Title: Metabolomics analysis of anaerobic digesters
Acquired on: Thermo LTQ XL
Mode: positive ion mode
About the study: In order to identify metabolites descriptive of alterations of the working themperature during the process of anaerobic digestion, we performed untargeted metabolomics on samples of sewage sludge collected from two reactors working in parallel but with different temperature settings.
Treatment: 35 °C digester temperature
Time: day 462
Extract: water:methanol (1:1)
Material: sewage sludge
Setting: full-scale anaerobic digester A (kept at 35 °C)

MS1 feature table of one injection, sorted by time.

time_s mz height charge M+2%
1252 463.302 1.3e4 - -
1252 204.016 9.6e3 - -
1252 164.096 9.4e3 - -
1253 81.987 3.0e4 - -
1253 326.068 1.7e4 - -
1253 274.274 1.1e4 - -
1253 82.970 9.6e3 - -
1253 77.004 8.7e3 - -
1255 218.996 8.0e3 - -
1255 180.995 8.0e3 - -
1256 64.015 3.9e5 - -
1256 165.109 3.4e5 - -
1256 268.097 2.8e4 1 -
1256 325.069 1.5e4 - -
1256 523.302 1.2e4 - -
1256 267.171 1.1e4 - -
1257 391.284 1.0e4 - -
1259 406.202 8.5e3 - -
1259 306.263 8.3e3 - -
1260 164.106 9.8e4 - -
1260 286.120 2.1e4 - -
1260 286.107 2.1e4 - -
1260 325.072 1.9e4 - -
1260 204.141 1.5e4 - -
1260 105.042 1.3e4 - -
1261 64.015 3.7e5 - -
1261 130.159 1.5e5 - -
1261 146.093 1.7e4 - -
1264 77.071 1.3e4 - -
1266 286.121 2.8e4 - -
1266 286.107 2.3e4 - -
1266 120.966 2.0e4 - -
1266 268.096 1.9e4 - -
1268 164.140 1.8e4 - -
1269 64.015 3.7e5 - -
1269 146.095 9.8e3 - -
1272 165.109 3.3e5 - -
1272 140.001 1.6e5 - -
1272 256.965 9.1e3 - -
1273 158.012 2.6e4 - -
1273 114.091 1.4e4 - -
1274 164.091 9.1e3 - -
1274 164.092 9.6e3 - -
1275 64.015 3.2e5 - -
1275 306.263 1.2e4 - -
1275 218.996 8.3e3 - -
1276 286.098 1.0e4 - -
1279 81.044 1.1e4 - -
1279 523.302 9.5e3 - -
1280 64.015 3.5e5 - -
1280 165.109 3.1e5 - -
1280 414.321 2.0e4 - -
1280 326.068 1.6e4 - -
1280 406.203 1.3e4 - -
1280 449.216 1.0e4 - -
1280 117.113 9.4e3 - -
1282 192.141 6.1e4 - -
1282 288.117 1.7e4 - -
1282 286.127 9.3e3 - -
1283 74.096 1.2e5 - -
1284 164.141 1.1e4 - -
1285 81.987 2.5e4 - -
1285 286.120 2.3e4 - -
1286 325.073 1.9e4 - -
1286 411.321 9.5e3 - -
1286 60.057 8.1e3 - -
1287 164.099 1.7e4 - -
1287 104.992 1.1e4 - -
1288 435.250 1.2e4 - -
1288 164.092 9.8e3 - -
1289 382.028 9.2e3 - -
1290 309.097 1.2e4 - -
1290 241.049 9.3e3 - -
1291 286.107 1.9e4 - -
1291 502.373 1.1e4 - -
1292 268.103 1.8e4 - -
1292 207.159 9.6e3 - -
1292 136.940 3.4e4 - -
1292 242.087 1.8e4 - -
1292 286.122 1.6e4 - -
1292 104.107 1.4e4 - -
1292 77.071 1.2e4 - -
1292 406.202 9.3e3 - -
1292 256.973 8.2e3 - -
1293 165.109 3.4e5 - -
1293 267.171 8.0e3 - -
1294 81.987 2.9e4 - -
1294 268.097 2.2e4 1 -
1294 114.091 1.5e4 - -
1294 183.047 1.5e4 - -
1294 124.095 1.2e4 - -
1295 112.895 1.6e4 - -
1295 609.175 1.0e4 - -
1296 151.096 9.0e3 - -
1297 286.107 2.0e4 - -
1297 288.117 1.5e4 - -
1297 289.113 1.0e4 - -
1297 372.347 7.8e3 - -
1298 181.978 8.2e3 - -
1301 286.123 1.2e4 - -
1304 222.152 8.0e3 - -
1305 325.073 1.9e4 - -
1305 288.117 1.1e4 - -
1305 81.044 1.0e4 - -
1306 164.106 7.4e4 - -
1307 164.119 1.7e4 - -
1308 164.101 1.7e4 - -
1308 166.115 1.3e4 - -
1308 305.087 9.0e3 - -
1310 120.966 1.6e4 - -
1310 165.109 3.4e5 - -
1310 64.015 3.3e5 - -
1311 118.086 2.8e4 - -
1312 183.047 1.1e4 - -
1312 609.175 7.8e3 - -
1313 164.107 7.9e4 - -
1313 96.921 1.0e4 - -
1313 507.328 8.0e3 - -
1316 267.172 8.7e3 - -
1317 150.094 1.6e4 - -
1317 146.099 1.6e4 - -
1318 325.073 1.7e4 - -
1319 309.098 1.2e4 - -
1319 165.109 3.8e5 - -
1319 112.895 1.8e4 - -
1319 164.080 1.6e4 - -
1320 158.013 1.5e4 - -
1320 391.284 1.0e4 - -
1321 164.106 7.6e4 - -
1321 164.117 2.0e4 - -
1321 104.107 1.0e4 - -
1322 326.067 1.4e4 - -
1322 172.152 1.0e4 - -
1322 194.621 8.0e3 - -
1323 81.987 2.7e4 - -
1324 112.896 1.0e4 - -
1324 207.159 9.8e3 - -
1324 223.005 8.6e3 - -
1325 286.128 7.8e3 - -
1328 286.108 1.6e4 - -
1329 268.097 1.9e4 - -
1329 123.091 3.4e5 - -
1329 164.105 3.4e4 - -
1329 59.061 2.3e4 - -
1329 164.080 1.2e4 - -
1329 204.016 7.9e3 - -
1330 64.015 3.3e5 - -
1331 358.368 1.0e4 - -
1331 382.028 8.2e3 - -
1332 95.060 8.6e3 - -
1333 201.026 1.6e4 - -
1333 330.336 1.0e4 - -
1334 64.015 3.1e5 - -
1334 164.049 2.0e4 - -
1335 165.109 3.9e5 - -
1335 130.159 1.4e5 - -
1335 164.107 8.6e4 - -
1335 286.106 2.0e4 - -
1336 325.072 1.5e4 - -
1336 326.067 1.3e4 - -
1336 56.049 9.8e3 - -
1336 81.044 8.7e3 - -
1338 325.072 1.7e4 - -
1340 114.091 1.5e4 - -
1341 81.987 2.1e4 - -
1341 286.099 8.4e3 - -
1342 64.015 3.2e5 - -
1342 164.117 3.0e4 - -
1342 178.125 2.8e4 - -
1342 166.114 2.0e4 - -
1342 223.005 8.6e3 - -
1343 146.093 2.0e4 - -
1343 419.278 9.0e3 - -
1343 104.992 7.8e3 - -
1345 268.103 1.4e4 - -
1346 164.107 9.7e4 - -
1346 144.982 2.8e4 - -
1346 164.171 2.1e4 - -
1346 326.067 1.8e4 - -
1346 164.140 1.5e4 - -
1347 118.086 6.4e4 - -
1347 246.206 4.5e4 - -
1347 212.086 1.4e4 - -
1347 479.276 9.9e3 - -
1347 146.094 2.2e4 - -
1347 104.992 1.5e4 - -
1348 64.015 3.1e5 - -
1348 77.071 9.2e3 - -
1349 164.106 1.1e5 - -
1349 286.122 1.8e4 - -
1349 399.999 1.0e4 - -
1349 60.057 1.0e4 - -
1350 166.106 2.3e5 - -
1350 286.128 9.8e3 - -
1350 193.143 8.0e3 - -
1351 325.072 1.5e4 - -
1353 164.079 2.2e4 - -
1353 288.117 1.2e4 - -
1354 165.109 3.8e5 - -
1354 164.140 2.0e4 - -
1354 204.141 1.3e4 - -
1354 391.284 1.1e4 - -
1356 117.113 2.4e4 - -
1356 146.094 1.7e4 - -
1356 286.127 9.0e3 - -
1356 224.128 8.6e3 - -
1356 112.895 1.8e4 - -
1356 199.180 1.0e4 - -
1359 114.091 1.7e4 - -
1359 164.080 1.6e4 - -
1360 164.088 7.8e3 - -
1361 286.123 1.5e4 - -
1361 206.992 1.3e4 - -
1363 268.097 2.1e4 - -
1363 330.336 1.0e4 - -
1364 165.109 3.6e5 - -
1364 325.072 1.5e4 - -
1364 105.042 1.2e4 - -
1364 151.096 9.6e3 - -
1366 120.966 2.2e4 - -
1366 81.988 2.7e4 - -
1366 105.042 1.3e4 - -
1367 326.067 1.7e4 - -
1367 288.117 9.3e3 - -
1367 207.159 8.4e3 - -
1368 60.044 3.7e5 - -
1368 165.109 3.3e5 - -
1368 198.185 2.9e4 - -
1369 414.322 1.4e4 - -
1370 164.106 5.8e4 - -
1370 165.115 1.5e4 - -
1370 104.992 9.2e3 - -
1370 261.130 7.9e3 - -
1372 123.091 3.5e5 - -
1372 164.115 3.3e4 - -
1372 268.103 1.4e4 - -
1372 455.347 1.3e4 - -
1372 164.127 1.0e4 - -
1373 60.044 3.6e5 - -
1373 165.109 3.6e5 - -
1373 64.015 2.8e5 - -
1373 268.097 1.5e4 - -
1374 372.347 1.0e4 - -
1374 267.172 7.7e3 - -
1375 164.119 2.0e4 - -
1375 325.072 1.9e4 - -
1375 101.071 8.3e4 - -
1375 370.295 1.6e4 - -
1375 183.047 9.6e3 - -
1377 286.124 1.2e4 - -
1378 60.044 3.4e5 - -
1378 204.141 1.6e4 - -
1379 286.120 2.5e4 - -
1379 81.987 1.6e4 - -
1379 288.117 1.2e4 - -
1379 302.305 1.2e4 - -
1380 60.044 3.5e5 - -
1380 165.109 3.4e5 - -
1380 112.895 1.5e4 - -
1381 391.284 1.0e4 - -
1381 609.175 1.0e4 - -
1383 164.080 1.1e4 - -
1384 268.097 2.1e4 - -
1384 502.373 1.3e4 - -
1384 105.042 1.1e4 - -
1384 83.060 1.1e4 - -
1385 60.044 3.7e5 - -
1385 77.071 9.8e3 - -
1385 123.091 2.6e5 - -
1385 326.067 1.3e4 - -
1386 165.109 3.4e5 - -
1386 325.073 1.7e4 - -
1386 158.012 1.2e4 - -
1386 201.026 8.9e3 - -
1387 268.103 1.5e4 - -
1387 482.404 9.9e3 - -
1387 82.970 8.1e3 - -
1389 64.015 2.2e5 - -
1389 120.966 1.2e4 - -
1390 123.091 2.5e5 - -
1390 104.992 9.9e3 - -
1390 81.044 9.5e3 - -
1391 64.015 2.8e5 - -
1391 286.120 1.8e4 - -
1391 182.031 8.5e3 - -
1392 164.106 7.9e4 - -
1392 325.069 8.1e3 - -
1393 165.109 3.2e5 - -
1393 74.096 9.4e4 - -
1394 60.044 3.5e5 - -
1394 123.091 2.8e5 - -
1394 112.896 1.0e4 - -
1395 286.107 1.6e4 - -
1396 165.109 3.2e5 - -
1397 164.119 1.7e4 - -
1397 104.107 1.0e4 - -
1397 286.129 8.2e3 - -
1399 118.086 7.5e4 - -
1399 288.117 1.5e4 - -
1400 60.044 3.4e5 - -
1400 114.091 1.5e4 - -
1400 479.276 1.0e4 - -
1400 399.999 9.1e3 - -
1402 165.109 3.2e5 1 -
1403 60.044 3.5e5 - -
1403 164.106 7.7e4 - -
1404 64.015 2.8e5 - -
1405 60.044 3.4e5 - -
1405 123.091 2.5e5 - -
1406 165.109 3.3e5 - -
1406 81.988 2.3e4 - -
1407 146.093 1.3e4 - -
1407 274.274 1.2e4 - -
1407 372.347 1.1e4 - -
1408 268.097 1.5e4 - -
1408 326.067 1.2e4 - -
1409 64.015 2.5e5 1 -
1409 56.049 8.1e3 - -
1411 64.015 2.2e5 - -
1411 158.996 1.2e4 - -
1413 74.096 9.0e4 1 -
1413 170.128 2.2e4 - -
1413 268.103 1.6e4 - -
1413 212.086 1.3e4 - -
1413 449.216 1.2e4 - -
1414 178.125 1.8e4 - -
1414 286.108 1.7e4 - -
1414 222.163 1.1e4 - -
1414 164.106 8.8e4 - -
1414 286.106 2.0e4 - -
1415 164.116 2.9e4 - -
1415 330.336 9.6e3 - -
1416 438.378 8.3e3 - -
1417 146.094 1.7e4 - -
1419 325.072 1.3e4 - -
1419 81.044 7.8e3 - -
1420 123.091 2.2e5 - -
1420 120.966 1.5e4 - -
1420 96.921 1.1e4 - -
1421 64.015 2.7e5 - -
1421 192.141 3.8e4 - -
1421 286.119 3.1e4 - -
1421 66.149 8.7e3 - -
1422 164.107 7.4e4 - -
1424 164.079 9.6e3 - -
1424 155.087 8.2e3 - -
1425 112.896 1.6e4 - -
1425 164.114 5.2e4 - -
1425 59.061 1.6e4 - -
1426 164.106 5.3e4 - -
1426 288.118 1.0e4 - -
1427 60.044 3.5e5 1 -
1429 64.015 2.6e5 - -
1429 74.096 8.5e4 - -
1429 146.093 2.7e4 - -
1429 81.987 2.4e4 - -
1431 164.113 7.4e4 - -
1432 370.331 1.0e4 - -
1432 105.042 8.7e3 - -
1435 60.044 3.3e5 - -
1435 64.015 2.4e5 - -
1435 79.989 3.5e5 - -
1435 101.071 8.1e4 - -
1435 164.125 7.8e3 - -
1437 112.895 2.5e4 - -
1437 67.029 8.6e3 - -
1438 165.107 1.5e4 - -
1438 571.219 9.0e3 - -
1439 286.107 1.6e4 - -
1439 114.091 1.6e4 - -
1439 208.990 9.2e3 - -
1439 496.420 8.1e3 - -
1442 164.079 9.5e3 - -
1442 328.321 8.7e3 - -
1442 164.095 7.7e3 - -
1443 60.044 3.4e5 - -
1443 325.073 1.3e4 - -
1444 146.093 1.6e4 - -
1444 114.091 1.3e4 - -
1446 120.966 1.0e4 - -
1447 83.060 9.5e3 - -
1447 105.042 9.0e3 - -
1448 60.044 3.7e5 1 -
1451 79.989 3.1e5 - -
1453 164.113 4.2e4 - -
1453 325.072 1.4e4 - -
1454 64.015 2.4e5 - -
1455 268.097 1.4e4 - -
1455 81.044 9.5e3 - -
1455 79.989 3.9e5 - -
1455 96.921 1.1e4 - -
1456 394.352 9.3e3 - -
1458 326.066 1.1e4 - -
1459 164.103 2.1e4 - -
1462 60.044 2.8e5 - -
1462 88.075 1.4e5 - -
1462 571.220 8.1e3 - -
1463 79.989 3.6e5 - -
1464 286.121 1.0e4 - -
1464 267.172 9.1e3 - -
